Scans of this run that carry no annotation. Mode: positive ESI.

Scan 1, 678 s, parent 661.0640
143.0897 Th / 42; 263.0875 Th / 67; 311.1722 Th / 64; 321.1497 Th / 93; 341.9481 Th / 56; 352.2372 Th / 51; 373.2271 Th / 49; 417.6793 Th / 100; 435.2628 Th / 44; 462.7433 Th / 73; 492.1010 Th / 44; 530.4551 Th / 91; 599.2972 Th / 51; 604.3779 Th / 71; 616.4263 Th / 100; 620.9559 Th / 53; 628.3332 Th / 53; 628.8449 Th / 73; 638.3638 Th / 82; 643.1825 Th / 47; 643.6486 Th / 44; 657.9686 Th / 80

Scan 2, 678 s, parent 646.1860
57.0337 Th / 44; 101.0726 Th / 44; 109.1073 Th / 38; 121.0691 Th / 38; 151.1443 Th / 38; 177.0556 Th / 58; 201.1120 Th / 44; 233.1708 Th / 63; 291.1930 Th / 38; 328.9816 Th / 100; 335.1566 Th / 94; 399.1990 Th / 42; 454.3224 Th / 54; 478.3448 Th / 40; 479.2769 Th / 60; 541.3269 Th / 42; 542.2416 Th / 62; 583.4687 Th / 42; 605.9359 Th / 42; 606.9736 Th / 42; 629.5482 Th / 40; 632.0735 Th / 92

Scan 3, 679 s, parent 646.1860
163.0790 Th / 49; 176.0311 Th / 52; 233.1712 Th / 39; 335.0872 Th / 52; 364.2180 Th / 43; 365.2144 Th / 43; 369.2479 Th / 52; 387.1440 Th / 39; 390.2122 Th / 38; 433.2480 Th / 35; 520.9481 Th / 38; 537.4096 Th / 43; 562.3481 Th / 38; 564.9789 Th / 100; 583.0028 Th / 57; 583.4010 Th / 39; 613.3879 Th / 35; 613.4053 Th / 38; 627.3872 Th / 44; 628.4747 Th / 54; 628.8672 Th / 88; 634.3848 Th / 43

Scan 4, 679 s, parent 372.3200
70.0623 Th / 10; 70.0686 Th / 8; 88.0753 Th / 49; 98.1021 Th / 8; 106.0864 Th / 100; 106.0963 Th / 16; 107.0905 Th / 17; 108.0543 Th / 10; 121.1057 Th / 14; 135.1163 Th / 6; 171.1139 Th / 9; 175.0309 Th / 7; 175.0593 Th / 9; 202.1601 Th / 6; 211.1002 Th / 6; 219.2569 Th / 7; 253.1124 Th / 7; 267.0137 Th / 7; 290.1585 Th / 6; 291.1653 Th / 6; 311.2921 Th / 30; 331.2246 Th / 11

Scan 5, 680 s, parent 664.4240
175.1435 Th / 35; 193.0905 Th / 20; 207.1292 Th / 25; 257.2039 Th / 23; 280.1658 Th / 35; 296.0128 Th / 29; 341.2258 Th / 27; 352.1620 Th / 22; 362.8562 Th / 19; 363.1995 Th / 23; 373.2225 Th / 27; 386.2086 Th / 81; 390.3134 Th / 33; 456.3280 Th / 32; 469.9541 Th / 20; 501.6965 Th / 21; 524.3549 Th / 19; 525.2006 Th / 100; 542.8392 Th / 23; 582.9321 Th / 20; 635.4259 Th / 81; 651.6016 Th / 27

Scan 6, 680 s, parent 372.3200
70.0655 Th / 11; 81.0757 Th / 8; 88.0707 Th / 9; 88.0779 Th / 55; 93.0726 Th / 5; 106.0882 Th / 100; 107.0860 Th / 3; 161.0415 Th / 5; 189.0029 Th / 4; 195.0976 Th / 4; 255.1063 Th / 4; 267.2101 Th / 4; 271.9719 Th / 4; 290.8280 Th / 4; 308.2430 Th / 4; 311.2978 Th / 44; 312.2916 Th / 4; 312.3052 Th / 16; 354.2117 Th / 12; 354.3322 Th / 4; 354.3466 Th / 4; 355.0584 Th / 4

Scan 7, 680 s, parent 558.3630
81.0330 Th / 35; 117.0946 Th / 100; 131.1393 Th / 31; 156.1257 Th / 47; 157.1111 Th / 49; 187.1473 Th / 35; 279.0182 Th / 41; 279.1709 Th / 32; 281.0984 Th / 38; 319.1724 Th / 34; 348.0903 Th / 32; 374.2690 Th / 32; 393.1620 Th / 34; 425.3730 Th / 51; 471.2781 Th / 73; 500.2411 Th / 82; 501.2107 Th / 50; 501.2386 Th / 63; 505.2207 Th / 31; 539.3272 Th / 31; 541.3346 Th / 40

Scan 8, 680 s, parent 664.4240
298.2397 Th / 7; 425.2059 Th / 6; 449.0502 Th / 6; 470.7168 Th / 8; 483.2992 Th / 6; 490.8394 Th / 11; 523.4775 Th / 6; 525.3365 Th / 11; 526.8190 Th / 6; 532.4890 Th / 9; 549.4813 Th / 8; 565.3750 Th / 7; 572.3637 Th / 6; 582.9730 Th / 6; 591.9310 Th / 9; 620.4142 Th / 8; 628.0288 Th / 7; 635.4039 Th / 6; 636.4168 Th / 13; 637.4007 Th / 22; 646.4312 Th / 8; 664.4266 Th / 100

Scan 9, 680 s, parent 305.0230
105.0667 Th / 44; 109.0663 Th / 49; 119.0881 Th / 49; 121.0965 Th / 46; 124.0738 Th / 44; 134.0986 Th / 44; 137.1337 Th / 93; 149.0971 Th / 44; 151.0703 Th / 61; 167.0042 Th / 56; 175.1542 Th / 88; 190.1754 Th / 56; 192.9215 Th / 49; 205.0394 Th / 66; 207.1844 Th / 73; 219.9964 Th / 49; 223.9914 Th / 46; 247.2270 Th / 46; 259.2447 Th / 66; 260.2506 Th / 100; 262.1414 Th / 49; 264.0888 Th / 49

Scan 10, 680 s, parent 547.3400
59.0538 Th / 65; 117.0970 Th / 54; 135.1217 Th / 49; 176.0586 Th / 54; 176.1372 Th / 56; 261.1923 Th / 67; 292.1908 Th / 74; 312.9725 Th / 56; 347.1192 Th / 91; 348.1049 Th / 88; 367.1981 Th / 77; 372.1315 Th / 56; 376.6600 Th / 49; 416.7513 Th / 49; 462.1571 Th / 63; 462.2814 Th / 60; 471.2598 Th / 58; 474.4773 Th / 60; 487.3389 Th / 51; 502.2385 Th / 84; 520.3346 Th / 100; 539.3314 Th / 58

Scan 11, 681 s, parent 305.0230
81.0685 Th / 26; 98.0640 Th / 26; 98.0993 Th / 29; 123.0925 Th / 44; 138.9702 Th / 26; 145.1015 Th / 47; 163.1493 Th / 31; 189.1694 Th / 26; 193.1134 Th / 35; 196.1671 Th / 43; 198.9572 Th / 27; 208.1219 Th / 100; 217.0889 Th / 31; 220.1695 Th / 34; 221.1904 Th / 26; 247.0614 Th / 49; 248.1045 Th / 26; 259.2502 Th / 34; 264.2485 Th / 30; 265.2539 Th / 26; 288.2346 Th / 31; 293.8865 Th / 53

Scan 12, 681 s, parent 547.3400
89.0609 Th / 87; 98.9224 Th / 82; 112.1139 Th / 43; 117.0903 Th / 79; 134.0986 Th / 73; 135.1780 Th / 43; 139.9626 Th / 36; 149.1031 Th / 59; 158.9683 Th / 52; 192.9509 Th / 39; 207.0629 Th / 52; 261.1086 Th / 80; 271.0934 Th / 93; 278.8055 Th / 61; 281.2219 Th / 48; 296.8851 Th / 66; 399.3016 Th / 43; 399.3141 Th / 90; 404.8853 Th / 100; 435.2463 Th / 48; 459.3989 Th / 37; 530.4335 Th / 45

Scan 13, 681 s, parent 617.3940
97.0616 Th / 6; 161.0765 Th / 5; 175.1320 Th / 5; 191.1829 Th / 6; 220.1244 Th / 4; 263.0956 Th / 4; 327.1758 Th / 5; 329.0364 Th / 6; 361.1802 Th / 4; 362.1554 Th / 4; 363.2042 Th / 8; 375.0972 Th / 4; 389.2070 Th / 7; 436.9212 Th / 4; 447.2889 Th / 4; 455.3429 Th / 5; 501.2645 Th / 22; 506.3415 Th / 9; 547.3166 Th / 17; 561.3683 Th / 6; 564.3920 Th / 8; 617.3890 Th / 100

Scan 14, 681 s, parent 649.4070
133.0808 Th / 58; 308.1920 Th / 47; 329.1795 Th / 53; 355.1301 Th / 66; 379.7064 Th / 63; 399.1348 Th / 61; 399.2523 Th / 74; 405.1062 Th / 58; 438.7908 Th / 55; 475.2823 Th / 66; 493.1802 Th / 55; 496.4689 Th / 61; 516.8403 Th / 50; 524.1635 Th / 53; 566.9603 Th / 74; 577.2026 Th / 50; 589.3677 Th / 74; 607.2840 Th / 100; 608.3386 Th / 55; 620.4125 Th / 58; 620.9178 Th / 63; 632.4045 Th / 53

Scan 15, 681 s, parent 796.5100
133.0838 Th / 4; 141.0724 Th / 2; 265.1005 Th / 2; 289.2077 Th / 2; 311.1029 Th / 2; 345.1617 Th / 2; 368.2389 Th / 4; 396.9830 Th / 2; 407.1779 Th / 2; 443.3238 Th / 2; 481.2997 Th / 2; 566.8637 Th / 3; 576.5150 Th / 2; 591.9966 Th / 3; 610.5142 Th / 2; 636.4042 Th / 2; 643.8555 Th / 2; 715.1124 Th / 3; 717.4352 Th / 2; 751.2095 Th / 4; 756.2355 Th / 2; 796.5114 Th / 100

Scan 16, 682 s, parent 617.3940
89.0611 Th / 3; 101.0948 Th / 3; 191.0302 Th / 3; 215.1411 Th / 5; 292.2168 Th / 3; 300.9845 Th / 3; 310.0890 Th / 4; 317.1099 Th / 3; 397.2262 Th / 4; 417.2479 Th / 3; 430.1493 Th / 3; 462.7251 Th / 4; 476.3307 Th / 4; 476.3477 Th / 8; 494.3470 Th / 3; 504.3526 Th / 4; 506.3348 Th / 3; 507.3579 Th / 4; 535.2650 Th / 3; 576.3848 Th / 7; 601.3329 Th / 3; 617.3945 Th / 100

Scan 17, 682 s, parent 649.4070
89.0614 Th / 8; 95.0837 Th / 8; 107.9681 Th / 10; 139.9121 Th / 10; 185.9625 Th / 9; 196.1295 Th / 10; 200.0601 Th / 12; 238.0818 Th / 9; 240.2281 Th / 11; 301.0770 Th / 9; 405.1770 Th / 10; 435.2423 Th / 9; 460.2698 Th / 14; 493.1333 Th / 9; 546.8107 Th / 9; 551.1155 Th / 13; 568.4111 Th / 13; 573.2918 Th / 10; 605.3936 Th / 11; 620.4086 Th / 10; 637.6688 Th / 11; 649.3977 Th / 100

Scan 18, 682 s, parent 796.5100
133.0934 Th / 2; 312.1942 Th / 2; 323.2047 Th / 3; 340.7866 Th / 2; 465.7707 Th / 2; 522.8818 Th / 2; 567.4499 Th / 5; 608.0028 Th / 2; 658.5410 Th / 4; 675.0839 Th / 2; 688.5193 Th / 3; 691.2583 Th / 2; 715.0710 Th / 3; 750.0626 Th / 3; 752.2831 Th / 3; 755.2576 Th / 2; 764.8128 Th / 2; 779.3429 Th / 2; 781.8880 Th / 2; 781.9299 Th / 3; 782.0944 Th / 4; 796.5128 Th / 100

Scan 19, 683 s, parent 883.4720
283.1096 Th / 1; 465.3649 Th / 1; 498.5187 Th / 1; 502.9617 Th / 2; 518.9368 Th / 1; 522.9606 Th / 1; 528.7794 Th / 3; 576.0938 Th / 1; 623.3497 Th / 1; 657.4368 Th / 2; 671.1024 Th / 5; 721.9025 Th / 1; 739.4687 Th / 1; 751.1076 Th / 1; 783.0031 Th / 1; 791.7412 Th / 1; 796.8286 Th / 1; 804.6036 Th / 2; 838.3541 Th / 1; 866.3985 Th / 1; 866.8698 Th / 1; 883.4694 Th / 100

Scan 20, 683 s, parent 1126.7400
191.0586 Th / 6; 234.0951 Th / 46; 360.1407 Th / 13; 360.1516 Th / 6; 378.1382 Th / 11; 384.1390 Th / 8; 396.1499 Th / 100; 397.1494 Th / 17; 415.3020 Th / 6; 612.3694 Th / 7; 630.3874 Th / 6; 704.8879 Th / 8; 756.4272 Th / 8; 768.4656 Th / 8; 775.6404 Th / 17; 792.4411 Th / 12; 810.4326 Th / 24; 810.4620 Th / 22; 964.6411 Th / 6; 1077.1992 Th / 8; 1106.5254 Th / 7; 1112.8263 Th / 7

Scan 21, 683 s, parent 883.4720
108.0649 Th / 6; 115.0815 Th / 2; 117.0954 Th / 2; 457.8468 Th / 2; 591.3547 Th / 3; 617.3516 Th / 2; 628.1309 Th / 5; 644.3201 Th / 2; 661.9307 Th / 2; 661.9692 Th / 2; 669.7125 Th / 2; 677.4395 Th / 2; 680.4395 Th / 3; 706.1794 Th / 3; 731.6711 Th / 4; 764.1627 Th / 2; 778.1649 Th / 2; 791.3361 Th / 3; 825.9963 Th / 3; 842.9504 Th / 3; 860.5036 Th / 2; 883.4713 Th / 100

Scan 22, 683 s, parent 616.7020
109.0987 Th / 27; 150.0966 Th / 27; 165.1059 Th / 100; 216.9238 Th / 32; 217.0895 Th / 38; 233.1823 Th / 88; 271.1559 Th / 59; 287.8413 Th / 45; 300.1793 Th / 38; 353.0428 Th / 32; 372.3102 Th / 30; 389.2471 Th / 45; 417.1001 Th / 76; 424.1598 Th / 28; 461.2831 Th / 42; 475.3437 Th / 54; 534.4835 Th / 32; 575.3195 Th / 28; 577.3571 Th / 32; 579.3599 Th / 38; 594.3122 Th / 84; 600.7380 Th / 42

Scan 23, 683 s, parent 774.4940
131.0572 Th / 4; 268.2704 Th / 4; 369.2249 Th / 5; 405.2371 Th / 4; 438.9892 Th / 7; 440.2556 Th / 5; 490.3103 Th / 4; 498.7669 Th / 6; 503.0918 Th / 5; 568.3522 Th / 5; 624.0898 Th / 4; 682.1937 Th / 4; 688.8861 Th / 4; 717.5707 Th / 4; 734.2234 Th / 5; 735.7529 Th / 6; 746.4473 Th / 7; 751.4938 Th / 4; 752.3449 Th / 6; 757.6083 Th / 8; 770.2082 Th / 4; 774.4994 Th / 100

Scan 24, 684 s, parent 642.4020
117.0912 Th / 6; 235.1246 Th / 4; 301.0718 Th / 4; 302.1367 Th / 4; 305.1125 Th / 4; 327.3083 Th / 4; 351.3420 Th / 4; 363.2925 Th / 4; 398.9999 Th / 4; 429.4466 Th / 4; 441.3207 Th / 6; 451.2824 Th / 4; 455.3533 Th / 4; 480.4340 Th / 10; 525.3572 Th / 8; 557.3018 Th / 4; 571.2845 Th / 4; 589.2046 Th / 4; 598.4070 Th / 4; 621.4172 Th / 11; 624.4891 Th / 5; 642.4103 Th / 100

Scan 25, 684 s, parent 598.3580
117.0922 Th / 43; 133.0725 Th / 32; 145.1004 Th / 28; 165.1088 Th / 36; 175.1293 Th / 48; 241.2185 Th / 27; 251.1580 Th / 52; 255.2345 Th / 54; 316.1935 Th / 30; 316.9346 Th / 32; 368.1635 Th / 29; 369.0347 Th / 36; 377.2227 Th / 27; 385.2595 Th / 32; 395.9213 Th / 32; 414.3349 Th / 35; 450.8154 Th / 34; 487.1280 Th / 35; 516.2682 Th / 29; 543.1777 Th / 28; 590.9776 Th / 41; 598.3549 Th / 100

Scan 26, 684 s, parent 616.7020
117.0843 Th / 27; 144.0850 Th / 39; 170.0463 Th / 100; 221.1395 Th / 28; 232.1749 Th / 29; 239.1444 Th / 27; 239.2433 Th / 54; 428.2690 Th / 44; 435.1302 Th / 33; 476.3261 Th / 33; 476.3452 Th / 29; 487.3041 Th / 50; 505.3363 Th / 31; 513.2033 Th / 33; 517.3463 Th / 46; 531.1805 Th / 31; 543.2692 Th / 26; 547.2952 Th / 33; 558.3995 Th / 39; 558.9676 Th / 29; 563.3922 Th / 28; 581.3306 Th / 29

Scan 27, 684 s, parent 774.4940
133.0907 Th / 3; 175.1089 Th / 3; 235.1326 Th / 3; 265.1686 Th / 3; 272.0881 Th / 3; 301.2877 Th / 3; 417.2544 Th / 4; 485.3365 Th / 2; 511.0266 Th / 3; 525.3392 Th / 3; 559.8514 Th / 3; 615.8498 Th / 3; 621.4152 Th / 3; 629.8712 Th / 3; 641.3774 Th / 3; 653.2914 Th / 3; 685.4514 Th / 3; 692.9072 Th / 2; 739.3565 Th / 3; 739.9700 Th / 3; 752.4444 Th / 3; 774.5054 Th / 100

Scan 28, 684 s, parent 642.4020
86.0971 Th / 73; 125.0915 Th / 58; 250.1701 Th / 100; 295.1718 Th / 73; 321.1601 Th / 73; 390.2573 Th / 73; 408.8944 Th / 58; 508.3670 Th / 97; 544.4144 Th / 61; 544.5536 Th / 64; 554.3717 Th / 73; 568.6719 Th / 67; 576.2422 Th / 94; 603.2121 Th / 85; 614.3791 Th / 76; 614.3967 Th / 82; 620.9009 Th / 61; 624.2352 Th / 70; 625.3718 Th / 73; 628.0393 Th / 58; 629.0789 Th / 64; 632.2842 Th / 61

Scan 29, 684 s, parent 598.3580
90.0688 Th / 8; 101.0882 Th / 6; 108.0876 Th / 5; 116.0840 Th / 5; 162.1257 Th / 7; 176.0926 Th / 10; 201.1248 Th / 8; 202.1228 Th / 5; 241.0889 Th / 5; 251.9706 Th / 8; 273.9272 Th / 6; 320.2336 Th / 6; 401.2033 Th / 8; 433.1256 Th / 5; 434.3395 Th / 5; 505.3539 Th / 14; 543.1788 Th / 11; 568.3445 Th / 8; 580.3578 Th / 13; 582.6406 Th / 5; 590.3778 Th / 28; 598.3636 Th / 100

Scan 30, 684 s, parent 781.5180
269.0844 Th / 3; 338.9858 Th / 3; 348.9379 Th / 3; 353.2318 Th / 3; 376.2639 Th / 3; 403.2512 Th / 4; 464.2571 Th / 3; 469.1746 Th / 4; 567.3054 Th / 3; 609.7118 Th / 6; 615.7419 Th / 3; 617.3882 Th / 5; 625.3438 Th / 8; 634.1207 Th / 3; 657.4369 Th / 5; 685.4045 Th / 3; 705.2862 Th / 3; 714.1692 Th / 3; 723.5214 Th / 5; 741.9283 Th / 3; 774.4562 Th / 3; 781.5248 Th / 100

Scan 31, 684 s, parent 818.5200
135.0843 Th / 7; 150.0896 Th / 4; 230.2923 Th / 6; 263.1366 Th / 5; 420.8920 Th / 4; 424.0306 Th / 4; 506.3469 Th / 4; 552.3477 Th / 4; 561.0068 Th / 4; 668.3234 Th / 5; 675.1296 Th / 5; 683.4802 Th / 5; 691.4446 Th / 4; 698.2950 Th / 6; 734.0309 Th / 4; 776.9360 Th / 4; 779.1655 Th / 10; 783.2363 Th / 5; 797.9765 Th / 4; 801.3640 Th / 4; 804.5154 Th / 4; 818.5269 Th / 100

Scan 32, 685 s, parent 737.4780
173.1178 Th / 29; 191.9560 Th / 30; 207.0730 Th / 35; 223.8791 Th / 32; 247.2141 Th / 30; 283.2690 Th / 36; 301.0753 Th / 36; 315.0696 Th / 51; 367.7615 Th / 30; 385.0853 Th / 41; 431.1739 Th / 45; 484.3504 Th / 33; 507.2167 Th / 30; 538.6525 Th / 30; 604.8979 Th / 67; 631.7213 Th / 42; 653.2754 Th / 38; 657.3280 Th / 45; 657.3905 Th / 100; 695.2471 Th / 38; 702.4849 Th / 30; 733.2752 Th / 35

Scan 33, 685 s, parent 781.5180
99.0826 Th / 50; 123.0454 Th / 83; 151.0335 Th / 50; 169.0223 Th / 53; 184.0730 Th / 62; 241.1742 Th / 75; 247.1513 Th / 50; 371.1854 Th / 65; 388.2187 Th / 73; 458.8564 Th / 100; 467.1979 Th / 55; 530.4296 Th / 45; 537.7966 Th / 45; 565.0382 Th / 70; 588.4612 Th / 62; 663.5174 Th / 65; 679.9606 Th / 60; 700.9661 Th / 73; 710.0964 Th / 60; 721.5071 Th / 47; 741.9866 Th / 62; 764.4881 Th / 58

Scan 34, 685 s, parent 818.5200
80.9459 Th / 15; 90.0623 Th / 7; 355.0749 Th / 7; 468.0635 Th / 8; 491.0811 Th / 9; 512.9127 Th / 7; 552.3493 Th / 7; 572.3561 Th / 8; 597.8558 Th / 13; 619.4800 Th / 8; 668.3737 Th / 7; 693.3719 Th / 8; 760.9698 Th / 7; 764.3655 Th / 7; 767.2301 Th / 8; 774.3959 Th / 7; 818.5283 Th / 100

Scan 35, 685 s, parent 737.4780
199.1033 Th / 33; 201.1321 Th / 41; 238.2502 Th / 29; 417.1591 Th / 30; 487.1374 Th / 43; 567.8365 Th / 40; 569.2722 Th / 47; 601.3486 Th / 47; 622.2134 Th / 47; 635.5773 Th / 67; 638.4155 Th / 57; 644.2839 Th / 30; 671.2790 Th / 33; 675.6159 Th / 34; 677.4558 Th / 31; 679.4346 Th / 34; 680.4047 Th / 36; 688.4489 Th / 31; 701.5749 Th / 34; 718.8439 Th / 100; 719.5212 Th / 36; 722.5754 Th / 30

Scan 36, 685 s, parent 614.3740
143.0845 Th / 11; 145.1203 Th / 6; 149.0874 Th / 21; 177.1096 Th / 7; 231.1650 Th / 6; 264.8910 Th / 13; 295.0988 Th / 15; 297.1813 Th / 6; 301.1748 Th / 7; 319.2512 Th / 17; 357.1580 Th / 14; 394.3569 Th / 14; 473.3430 Th / 32; 554.3663 Th / 7; 555.2076 Th / 7; 555.3740 Th / 11; 561.3508 Th / 6; 571.3562 Th / 7; 576.3792 Th / 11; 578.2225 Th / 7; 583.8640 Th / 6; 614.3657 Th / 100

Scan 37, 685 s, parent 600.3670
87.0792 Th / 39; 89.0609 Th / 59; 133.0975 Th / 39; 156.9451 Th / 38; 159.1417 Th / 38; 173.1262 Th / 70; 175.1793 Th / 39; 186.1306 Th / 56; 201.1327 Th / 39; 209.1227 Th / 39; 299.1715 Th / 64; 419.2438 Th / 100; 457.3683 Th / 100; 476.3066 Th / 39; 522.8848 Th / 72; 534.3524 Th / 41; 535.3468 Th / 67; 539.2736 Th / 47; 556.4112 Th / 100; 563.3340 Th / 47; 572.3481 Th / 50; 598.3778 Th / 64

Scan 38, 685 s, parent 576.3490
113.1034 Th / 56; 120.1172 Th / 61; 147.0645 Th / 39; 182.8881 Th / 52; 206.8941 Th / 44; 207.0627 Th / 57; 211.0059 Th / 82; 231.1044 Th / 41; 249.1651 Th / 39; 281.2070 Th / 56; 321.2048 Th / 63; 338.7658 Th / 46; 373.0074 Th / 68; 417.2327 Th / 100; 431.2699 Th / 39; 453.7479 Th / 46; 478.3466 Th / 50; 485.7061 Th / 41; 517.1004 Th / 43; 535.3889 Th / 44; 546.7130 Th / 44; 547.3654 Th / 44

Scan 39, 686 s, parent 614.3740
131.1083 Th / 27; 133.0809 Th / 41; 133.0892 Th / 46; 173.1031 Th / 65; 196.1217 Th / 55; 213.1156 Th / 85; 223.1529 Th / 31; 237.1546 Th / 29; 244.1659 Th / 62; 248.8289 Th / 100; 305.2411 Th / 60; 328.7139 Th / 70; 336.2354 Th / 54; 336.2733 Th / 88; 389.2412 Th / 48; 455.7367 Th / 62; 473.3406 Th / 43; 542.3311 Th / 92; 544.2933 Th / 41; 566.3514 Th / 47; 605.8909 Th / 37; 607.3848 Th / 30

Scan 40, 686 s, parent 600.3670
121.0251 Th / 23; 140.0650 Th / 32; 157.0981 Th / 27; 175.1002 Th / 24; 175.1300 Th / 29; 186.1204 Th / 26; 203.1675 Th / 22; 225.8742 Th / 26; 266.2527 Th / 35; 270.0807 Th / 32; 296.3275 Th / 37; 374.2968 Th / 35; 382.7408 Th / 32; 414.2890 Th / 26; 415.2505 Th / 31; 419.2520 Th / 44; 502.3349 Th / 23; 505.3031 Th / 26; 555.3388 Th / 24; 569.8538 Th / 28; 586.3773 Th / 24; 600.3612 Th / 100

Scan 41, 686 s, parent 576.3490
190.9029 Th / 33; 237.1185 Th / 33; 250.1700 Th / 51; 315.9868 Th / 95; 330.1902 Th / 41; 361.1227 Th / 36; 379.1174 Th / 62; 387.0356 Th / 31; 398.2868 Th / 34; 438.4998 Th / 41; 451.2755 Th / 100; 452.1750 Th / 42; 461.0075 Th / 40; 476.2619 Th / 33; 518.0029 Th / 48; 518.3651 Th / 64; 535.2910 Th / 31; 537.2318 Th / 36; 542.1008 Th / 36; 547.3814 Th / 38; 548.3625 Th / 73; 554.0197 Th / 34

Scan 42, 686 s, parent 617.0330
123.1176 Th / 36; 160.0114 Th / 53; 187.1156 Th / 42; 201.1617 Th / 41; 227.1282 Th / 54; 237.1319 Th / 37; 255.0759 Th / 75; 329.1964 Th / 42; 416.0410 Th / 92; 419.0920 Th / 41; 439.2703 Th / 100; 440.2931 Th / 53; 445.2830 Th / 39; 447.2856 Th / 36; 505.3540 Th / 83; 519.1152 Th / 42; 543.3464 Th / 41; 563.3826 Th / 93; 567.6663 Th / 47; 584.3411 Th / 41; 593.8467 Th / 51; 602.3562 Th / 64

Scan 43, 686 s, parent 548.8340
103.0556 Th / 42; 117.0921 Th / 45; 123.9405 Th / 42; 133.0706 Th / 38; 134.0850 Th / 43; 161.0239 Th / 49; 167.1111 Th / 68; 174.0918 Th / 38; 197.0660 Th / 45; 251.1601 Th / 38; 348.1239 Th / 43; 417.0735 Th / 47; 427.1877 Th / 42; 449.7597 Th / 45; 463.8265 Th / 42; 467.3724 Th / 45; 485.3777 Th / 68; 496.3463 Th / 100; 508.2535 Th / 62; 518.3623 Th / 55; 527.3382 Th / 40; 534.0681 Th / 45

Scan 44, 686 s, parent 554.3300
166.0596 Th / 38; 171.1070 Th / 36; 176.0035 Th / 43; 181.0856 Th / 41; 230.0658 Th / 57; 250.0497 Th / 35; 253.9851 Th / 66; 254.0215 Th / 43; 287.0847 Th / 35; 302.1580 Th / 35; 327.1997 Th / 41; 335.8032 Th / 100; 351.1576 Th / 36; 379.2784 Th / 41; 431.5171 Th / 41; 472.9594 Th / 38; 473.3652 Th / 40; 513.2904 Th / 41; 525.3411 Th / 97; 525.3592 Th / 69; 538.5833 Th / 90; 539.0459 Th / 47

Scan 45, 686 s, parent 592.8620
102.0628 Th / 7; 159.1086 Th / 17; 196.1040 Th / 8; 223.8945 Th / 7; 293.1701 Th / 10; 301.1400 Th / 8; 316.1073 Th / 7; 345.1971 Th / 9; 411.3682 Th / 6; 412.3746 Th / 19; 412.9354 Th / 6; 413.3654 Th / 24; 433.2964 Th / 9; 518.8474 Th / 11; 529.3104 Th / 6; 531.3582 Th / 6; 533.4566 Th / 10; 547.3831 Th / 7; 548.2918 Th / 8; 561.0128 Th / 10; 566.3235 Th / 8; 592.8540 Th / 100

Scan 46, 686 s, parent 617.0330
97.0696 Th / 49; 173.1125 Th / 45; 204.0945 Th / 38; 255.1485 Th / 38; 275.2332 Th / 94; 357.0063 Th / 58; 359.1750 Th / 36; 360.9507 Th / 66; 425.2986 Th / 36; 427.3016 Th / 38; 445.2613 Th / 43; 445.8034 Th / 38; 455.3428 Th / 90; 455.3533 Th / 45; 519.4807 Th / 36; 534.8378 Th / 100; 545.4539 Th / 57; 575.2091 Th / 38; 575.3892 Th / 94; 606.8902 Th / 58; 609.5180 Th / 83

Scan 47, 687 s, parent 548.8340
107.9686 Th / 54; 137.0512 Th / 100; 173.0836 Th / 51; 175.1311 Th / 51; 210.0173 Th / 49; 236.8350 Th / 49; 239.1159 Th / 46; 257.1650 Th / 67; 293.1473 Th / 77; 305.1331 Th / 54; 343.9435 Th / 46; 383.2052 Th / 49; 397.1325 Th / 62; 407.1841 Th / 51; 415.3064 Th / 51; 452.1835 Th / 51; 464.0597 Th / 51; 489.3899 Th / 51; 492.1276 Th / 51; 493.2600 Th / 46; 502.5031 Th / 51; 516.6289 Th / 90

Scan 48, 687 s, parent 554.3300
101.0610 Th / 33; 156.9508 Th / 30; 161.0945 Th / 23; 207.0847 Th / 33; 215.1937 Th / 29; 242.2001 Th / 23; 253.0213 Th / 58; 287.0643 Th / 35; 368.7299 Th / 34; 387.7872 Th / 36; 423.2555 Th / 26; 431.2459 Th / 24; 436.9040 Th / 27; 439.2776 Th / 28; 448.9804 Th / 24; 512.3500 Th / 38; 525.3558 Th / 100; 525.8522 Th / 64; 529.2752 Th / 34; 536.6616 Th / 50; 537.1464 Th / 30; 540.6738 Th / 35

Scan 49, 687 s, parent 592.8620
59.0349 Th / 16; 89.0574 Th / 15; 131.0703 Th / 19; 145.1232 Th / 15; 179.1531 Th / 25; 189.9886 Th / 26; 240.1336 Th / 21; 269.1771 Th / 16; 295.2258 Th / 21; 298.0175 Th / 16; 342.9924 Th / 17; 376.1588 Th / 29; 391.9971 Th / 21; 412.3669 Th / 100; 413.3509 Th / 19; 462.1171 Th / 17; 518.3563 Th / 16; 518.8336 Th / 17; 518.8473 Th / 29; 519.3455 Th / 44; 536.3880 Th / 19; 578.5880 Th / 36

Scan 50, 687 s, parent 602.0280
149.1416 Th / 66; 151.1130 Th / 29; 153.0661 Th / 24; 202.0436 Th / 28; 205.0504 Th / 35; 211.1286 Th / 28; 224.9762 Th / 24; 309.2107 Th / 36; 325.2622 Th / 23; 352.0881 Th / 23; 425.2472 Th / 44; 436.1194 Th / 60; 484.3075 Th / 41; 486.3362 Th / 29; 491.7489 Th / 44; 532.6931 Th / 28; 538.3702 Th / 34; 540.3929 Th / 62; 556.2300 Th / 29; 577.3742 Th / 27; 583.3934 Th / 100; 590.7726 Th / 27

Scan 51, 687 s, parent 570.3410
89.0657 Th / 6; 112.9963 Th / 16; 115.0784 Th / 7; 131.0643 Th / 6; 145.1344 Th / 13; 169.8908 Th / 8; 247.2020 Th / 6; 300.9145 Th / 6; 302.1115 Th / 8; 311.8217 Th / 6; 337.2041 Th / 7; 368.2215 Th / 6; 406.2481 Th / 14; 495.5762 Th / 8; 496.3163 Th / 18; 496.3359 Th / 79; 496.8190 Th / 15; 496.8382 Th / 19; 497.3373 Th / 31; 526.4016 Th / 6; 553.0688 Th / 6; 570.3358 Th / 100

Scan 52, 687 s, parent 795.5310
241.0422 Th / 70; 255.1256 Th / 77; 316.9815 Th / 60; 371.0567 Th / 60; 389.1490 Th / 60; 432.8973 Th / 80; 509.1094 Th / 100; 525.3513 Th / 87; 548.8171 Th / 67; 551.1862 Th / 60; 664.4159 Th / 77; 693.3936 Th / 90; 693.8928 Th / 70; 710.4373 Th / 63; 736.0247 Th / 67; 749.1996 Th / 80

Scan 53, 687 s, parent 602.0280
103.0740 Th / 31; 131.0729 Th / 78; 168.1297 Th / 36; 175.0961 Th / 38; 215.9866 Th / 48; 231.1624 Th / 48; 244.1450 Th / 45; 266.9273 Th / 69; 268.8907 Th / 59; 325.2669 Th / 34; 417.2693 Th / 33; 490.3651 Th / 67; 491.3505 Th / 50; 505.3507 Th / 100; 525.8687 Th / 65; 544.3906 Th / 43; 545.4093 Th / 41; 546.2450 Th / 78; 569.3630 Th / 48; 578.3383 Th / 34; 580.6771 Th / 38; 582.0486 Th / 38

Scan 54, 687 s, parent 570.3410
133.0844 Th / 2; 145.1282 Th / 2; 156.1087 Th / 2; 224.1461 Th / 3; 256.9491 Th / 3; 273.0356 Th / 2; 273.1764 Th / 2; 419.0394 Th / 3; 448.2994 Th / 2; 487.8156 Th / 2; 488.4366 Th / 4; 496.3238 Th / 29; 496.3408 Th / 10; 496.8038 Th / 2; 496.8424 Th / 10; 497.3161 Th / 4; 498.3442 Th / 2; 513.2763 Th / 2; 529.3489 Th / 4; 547.8795 Th / 4; 553.3542 Th / 2; 570.3407 Th / 100

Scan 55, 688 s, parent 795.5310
103.0802 Th / 68; 121.1002 Th / 49; 133.0824 Th / 57; 386.1941 Th / 68; 396.0556 Th / 51; 415.9584 Th / 59; 466.4286 Th / 57; 538.3203 Th / 51; 576.7831 Th / 65; 615.0417 Th / 100; 616.4079 Th / 84; 652.3519 Th / 57; 706.3970 Th / 51; 708.2010 Th / 54; 711.2938 Th / 51; 739.4810 Th / 78; 749.3146 Th / 70; 754.4955 Th / 65

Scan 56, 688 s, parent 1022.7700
99.0782 Th / 17; 115.0830 Th / 23; 117.0864 Th / 29; 117.0937 Th / 71; 129.0732 Th / 17; 145.0627 Th / 29; 157.1226 Th / 17; 175.1338 Th / 62; 349.2617 Th / 34; 401.8708 Th / 17; 447.3298 Th / 15; 465.3446 Th / 100; 523.3885 Th / 33; 618.8882 Th / 25; 680.4855 Th / 21; 822.5844 Th / 19; 847.2084 Th / 19; 981.4359 Th / 28; 982.9798 Th / 22; 1006.5632 Th / 29; 1006.7300 Th / 38; 1019.9502 Th / 17

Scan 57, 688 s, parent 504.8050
101.0419 Th / 52; 101.1163 Th / 29; 133.0881 Th / 38; 135.0767 Th / 30; 171.1371 Th / 39; 189.0905 Th / 29; 207.1353 Th / 32; 208.9740 Th / 35; 223.1437 Th / 32; 239.0996 Th / 36; 266.9825 Th / 30; 275.1575 Th / 70; 281.0602 Th / 61; 289.0947 Th / 30; 329.1257 Th / 30; 333.1208 Th / 94; 345.1158 Th / 30; 380.2208 Th / 38; 462.3714 Th / 100; 465.2615 Th / 35; 476.7183 Th / 53; 487.1611 Th / 32

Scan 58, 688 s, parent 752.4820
363.2939 Th / 2; 380.0111 Th / 2; 390.3100 Th / 2; 392.2479 Th / 2; 457.9146 Th / 2; 464.0057 Th / 3; 475.3503 Th / 2; 487.2743 Th / 2; 525.2949 Th / 2; 539.8520 Th / 2; 555.3859 Th / 2; 661.0976 Th / 2; 669.1929 Th / 2; 670.4040 Th / 2; 671.5052 Th / 5; 672.4259 Th / 2; 694.3544 Th / 2; 716.7172 Th / 2; 729.4334 Th / 2; 737.4855 Th / 2; 742.7371 Th / 2; 752.4843 Th / 100

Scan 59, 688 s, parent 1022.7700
99.0775 Th / 2; 115.0828 Th / 2; 117.0895 Th / 8; 117.0957 Th / 3; 118.0953 Th / 2; 159.1366 Th / 3; 175.1123 Th / 2; 175.1340 Th / 10; 233.1701 Th / 2; 233.1839 Th / 12; 291.2129 Th / 5; 349.2717 Th / 3; 387.1525 Th / 3; 407.3024 Th / 4; 664.4883 Th / 2; 755.5244 Th / 2; 874.5760 Th / 2; 894.1962 Th / 3; 909.6874 Th / 2; 986.0831 Th / 2; 1005.7149 Th / 3; 1022.7560 Th / 100

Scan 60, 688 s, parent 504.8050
97.0683 Th / 42; 142.9416 Th / 42; 145.0867 Th / 35; 169.0340 Th / 39; 171.1334 Th / 44; 172.0867 Th / 58; 249.8734 Th / 35; 275.3010 Th / 49; 278.0970 Th / 49; 289.0949 Th / 39; 310.1373 Th / 74; 324.3820 Th / 86; 329.1900 Th / 35; 333.1174 Th / 88; 385.1730 Th / 47; 386.7791 Th / 46; 404.4271 Th / 39; 424.1417 Th / 37; 447.2567 Th / 37; 459.2854 Th / 58; 463.2981 Th / 37; 495.3310 Th / 100

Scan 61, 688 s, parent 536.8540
117.0970 Th / 27; 141.9611 Th / 27; 212.1287 Th / 27; 244.0410 Th / 42; 254.1385 Th / 31; 255.1632 Th / 27; 287.9354 Th / 32; 324.2074 Th / 49; 342.7131 Th / 35; 351.1665 Th / 26; 351.7092 Th / 27; 359.2117 Th / 30; 375.2139 Th / 32; 400.3890 Th / 35; 424.2880 Th / 28; 441.2796 Th / 38; 455.1620 Th / 27; 482.3072 Th / 100; 490.3033 Th / 61; 497.2653 Th / 52; 501.3327 Th / 38; 521.7729 Th / 26

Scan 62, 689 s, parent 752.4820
196.1398 Th / 2; 215.0311 Th / 2; 270.9222 Th / 2; 354.0909 Th / 2; 374.7416 Th / 1; 381.1248 Th / 2; 414.8889 Th / 1; 430.0004 Th / 2; 464.9055 Th / 2; 498.2772 Th / 1; 505.1096 Th / 2; 538.8282 Th / 1; 585.7943 Th / 1; 607.3372 Th / 1; 626.0600 Th / 1; 635.3571 Th / 2; 637.3651 Th / 2; 691.4293 Th / 2; 711.3593 Th / 1; 717.7038 Th / 3; 738.9670 Th / 2; 752.4897 Th / 100

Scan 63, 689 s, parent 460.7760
59.0586 Th / 36; 159.1104 Th / 100; 167.9958 Th / 44; 177.0951 Th / 47; 199.1478 Th / 45; 201.1258 Th / 45; 265.1104 Th / 78; 267.2123 Th / 42; 285.1864 Th / 36; 305.1779 Th / 36; 314.1588 Th / 44; 338.8125 Th / 36; 341.3272 Th / 44; 361.2289 Th / 47; 365.3358 Th / 56; 378.3013 Th / 71; 405.2784 Th / 47; 406.2280 Th / 75; 414.9569 Th / 38; 419.2526 Th / 42; 421.2229 Th / 36; 421.2524 Th / 47

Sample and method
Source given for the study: cover crops
Preparation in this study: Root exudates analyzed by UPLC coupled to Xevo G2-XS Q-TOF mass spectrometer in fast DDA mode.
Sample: material: root exudate
Data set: CoverCrop RootExudates LCMS/MS DDA
Keywords: cover crops
